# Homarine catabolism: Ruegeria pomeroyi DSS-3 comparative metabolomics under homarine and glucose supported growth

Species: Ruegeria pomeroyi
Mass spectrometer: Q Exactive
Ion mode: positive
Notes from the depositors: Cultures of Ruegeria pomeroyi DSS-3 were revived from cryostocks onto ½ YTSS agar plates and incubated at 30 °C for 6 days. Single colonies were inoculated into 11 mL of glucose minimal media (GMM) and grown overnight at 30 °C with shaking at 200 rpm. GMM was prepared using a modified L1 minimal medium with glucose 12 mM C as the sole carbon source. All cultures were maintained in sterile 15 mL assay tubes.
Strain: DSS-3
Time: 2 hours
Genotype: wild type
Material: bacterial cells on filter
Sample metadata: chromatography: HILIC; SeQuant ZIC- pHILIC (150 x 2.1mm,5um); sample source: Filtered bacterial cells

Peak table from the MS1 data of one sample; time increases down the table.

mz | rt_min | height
750.2945 | 15.71 | 8.9e4
375.6508 | 15.71 | 1.7e4
165.0707 | 15.77 | 3.0e4
216.0954 | 15.77 | 1.7e4
63.0642 | 15.79 | 2.6e4
149.0598 | 15.79 | 1.8e4
236.0722 | 15.87 | 2.7e4
238.8887 | 15.87 | 1.5e4
229.1991 | 15.89 | 3.8e4
156.9907 | 15.90 | 3.7e4
87.0923 | 15.90 | 3.1e4
154.0444 | 15.90 | 2.0e4
154.9902 | 15.90 | 1.6e4
112.0621 | 15.92 | 4.4e4
222.9112 | 15.92 | 1.6e4
95.0497 | 15.93 | 4.0e4
166.1391 | 15.93 | 3.6e4
217.9503 | 15.95 | 4.1e4
252.0456 | 16.00 | 2.9e4
125.0381 | 16.01 | 6.6e4
150.1126 | 16.01 | 2.7e4
92.0712 | 16.01 | 1.7e4
108.0576 | 16.01 | 1.5e4
299.9427 | 16.04 | 2.3e4
134.0935 | 16.04 | 2.3e4
315.9203 | 16.04 | 1.9e4
859.2851 | 16.06 | 2.8e4
277.0977 | 16.06 | 1.7e4
140.0374 | 16.06 | 1.5e4
316.1884 | 16.08 | 3.4e4
61.0422 | 16.08 | 1.8e4
164.9301 | 16.09 | 6.9e4
239.9229 | 16.11 | 3.6e4
218.9365 | 16.11 | 3.4e4
144.1383 | 16.11 | 2.2e4
796.2993 | 16.12 | 3.2e4
223.9546 | 16.14 | 1.9e4
105.0428 | 16.15 | 5.2e4
140.9591 | 16.20 | 3.2e4
88.0763 | 16.22 | 1.2e5
242.9074 | 16.22 | 3.0e4
278.9950 | 16.22 | 1.8e4
153.0771 | 16.22 | 1.8e4
136.9710 | 16.22 | 1.8e4
158.9221 | 16.22 | 1.8e4
356.8804 | 16.22 | 1.6e4
234.9178 | 16.25 | 2.7e4
278.9032 | 16.27 | 3.9e4
240.9183 | 16.33 | 1.6e4
144.9275 | 16.35 | 1.3e5
160.9015 | 16.38 | 1.9e4
168.9461 | 16.41 | 3.6e4
300.9764 | 16.43 | 2.2e4
84.0644 | 16.44 | 1.0e5
127.0742 | 16.44 | 2.1e4
186.9120 | 16.47 | 1.8e4
268.8934 | 16.55 | 2.4e4
300.8848 | 16.55 | 1.7e4
275.9278 | 16.57 | 2.1e4
96.0813 | 16.65 | 1.7e4
879.2509 | 16.67 | 2.7e4
149.0598 | 16.67 | 1.7e4
857.2699 | 16.68 | 7.5e4
123.0555 | 16.75 | 6.7e4
222.1125 | 16.81 | 2.5e4
204.1343 | 16.83 | 3.8e4
654.2258 | 16.91 | 7.3e4
136.9499 | 16.92 | 3.2e4
141.0005 | 16.94 | 7.9e4
676.2082 | 16.94 | 4.9e4
240.1319 | 16.94 | 3.4e4
158.0773 | 16.95 | 4.1e4
61.0422 | 16.95 | 1.6e4
218.8956 | 17.07 | 2.8e4
178.0581 | 17.08 | 1.7e4
111.0687 | 17.10 | 1.3e5
76.0764 | 17.12 | 5.3e4
105.1108 | 17.12 | 3.5e4
62.9825 | 17.13 | 1.4e5
115.0869 | 17.15 | 2.8e4
139.0755 | 17.16 | 1.7e4
137.9839 | 17.23 | 1.2e5
202.9219 | 17.23 | 7.8e4
428.0365 | 17.23 | 1.8e4
178.9031 | 17.25 | 1.9e4
61.0422 | 17.26 | 2.0e4
116.0709 | 17.29 | 8.9e4
122.0065 | 17.29 | 6.8e4
195.9745 | 17.29 | 2.2e4
133.0973 | 17.31 | 1.2e5
140.0213 | 17.36 | 4.2e4
399.8909 | 17.39 | 2.0e4
152.0918 | 17.41 | 4.3e4
422.8693 | 17.58 | 1.6e4
382.8768 | 17.63 | 1.8e4
125.0381 | 17.65 | 6.8e4
111.0687 | 17.70 | 1.4e5
156.0769 | 17.70 | 1.2e5
108.0572 | 17.70 | 1.6e4
186.9441 | 17.74 | 5.4e4
